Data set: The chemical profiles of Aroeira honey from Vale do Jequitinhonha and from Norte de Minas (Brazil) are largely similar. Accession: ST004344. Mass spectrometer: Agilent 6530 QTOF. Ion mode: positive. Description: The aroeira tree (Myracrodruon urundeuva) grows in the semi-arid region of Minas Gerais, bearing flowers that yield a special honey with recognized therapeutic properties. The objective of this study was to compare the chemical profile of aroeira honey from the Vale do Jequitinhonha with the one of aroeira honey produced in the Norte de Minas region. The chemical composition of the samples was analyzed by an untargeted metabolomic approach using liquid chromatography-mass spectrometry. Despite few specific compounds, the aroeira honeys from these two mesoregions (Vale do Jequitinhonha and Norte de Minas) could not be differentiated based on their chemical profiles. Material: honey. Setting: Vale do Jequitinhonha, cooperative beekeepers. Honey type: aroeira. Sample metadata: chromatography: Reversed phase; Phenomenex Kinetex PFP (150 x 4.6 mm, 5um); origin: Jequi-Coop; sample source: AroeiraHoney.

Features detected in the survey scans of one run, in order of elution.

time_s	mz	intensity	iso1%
515	336.160	1.5e3	-
515	335.164	1.0e3	-
515	161.106	2.3e3	-
515	158.085	1.3e3	-
515	263.042	9.6e2	-
516	103.055	1.6e3	-
516	399.131	1.2e3	-
516	341.021	1.1e3	-
516	329.072	1.1e3	-
516	241.092	1.0e3	-
516	227.081	3.5e3	-
516	189.111	2.5e3	-
516	425.143	1.7e3	-
516	447.135	1.6e3	-
516	294.993	1.3e3	-
516	265.028	1.2e3	-
516	376.104	1.2e3	-
516	297.030	1.1e3	-
517	373.183	3.4e3	23
517	275.050	2.5e3	-
517	375.156	2.1e3	-
517	144.045	2.0e3	-
517	465.186	1.9e3	42
517	387.158	1.1e3	-
517	128.143	1.0e3	-
517	354.124	1.4e3	-
517	297.239	1.3e3	-
517	334.109	1.3e3	-
517	133.064	1.2e3	-
517	247.109	1.1e3	-
518	315.148	1.0e3	-
518	415.187	9.9e2	-
518	244.096	2.0e3	-
518	152.902	1.3e3	-
518	122.970	1.1e3	-
518	233.138	1.0e3	-
519	244.942	2.4e3	-
519	365.128	1.6e3	-
519	382.148	1.2e3	-
520	406.136	1.3e3	-
520	280.146	2.3e3	-
520	287.107	1.9e3	-
520	340.166	1.7e3	-
520	449.188	1.0e3	-
521	149.058	1.7e3	-
521	431.181	1.5e3	-
521	293.150	1.2e3	-
521	122.058	1.2e3	-
521	283.110	1.0e3	-
522	267.120	1.5e3	-
522	105.033	1.2e3	-
522	304.124	1.2e3	-
522	254.093	1.0e3	-
522	138.965	9.9e2	-
522	256.108	2.6e3	-
522	127.073	1.2e3	-
522	151.115	9.8e2	-
523	144.103	1.1e3	-
523	323.162	9.9e2	-
524	158.061	3.6e3	-
524	114.092	2.1e3	-
524	108.080	1.7e3	-
524	211.086	2.2e3	-
524	365.171	1.4e3	-
524	134.942	1.1e3	-
525	129.103	1.6e3	-
525	127.039	1.2e3	-
525	271.108	2.6e3	-
525	260.067	1.2e3	-
526	141.003	1.0e3	-
526	359.158	9.6e2	-
527	499.143	3.8e3	32
527	155.154	3.2e3	-
527	263.139	1.9e3	-
527	355.070	1.4e3	-
527	389.179	1.1e3	-
527	222.149	1.1e3	-
527	207.034	1.1e3	-
527	309.068	1.1e3	-
527	245.095	9.6e2	-
527	294.103	3.6e3	-
527	376.102	1.2e3	-
527	225.111	1.2e3	-
527	279.160	1.1e3	-
528	244.944	1.6e3	-
528	267.064	1.2e3	-
528	449.192	1.6e3	-
528	267.130	1.3e3	-
529	465.187	1.5e3	-
529	128.144	1.1e3	-
529	231.082	9.8e2	-
529	376.196	1.5e3	-
529	422.228	1.4e3	-
530	123.117	1.2e3	-
530	365.137	1.1e3	-
530	151.113	1.1e3	-
530	209.116	2.1e3	-
530	382.150	1.3e3	-
530	186.150	1.1e3	-
530	387.152	1.1e3	-
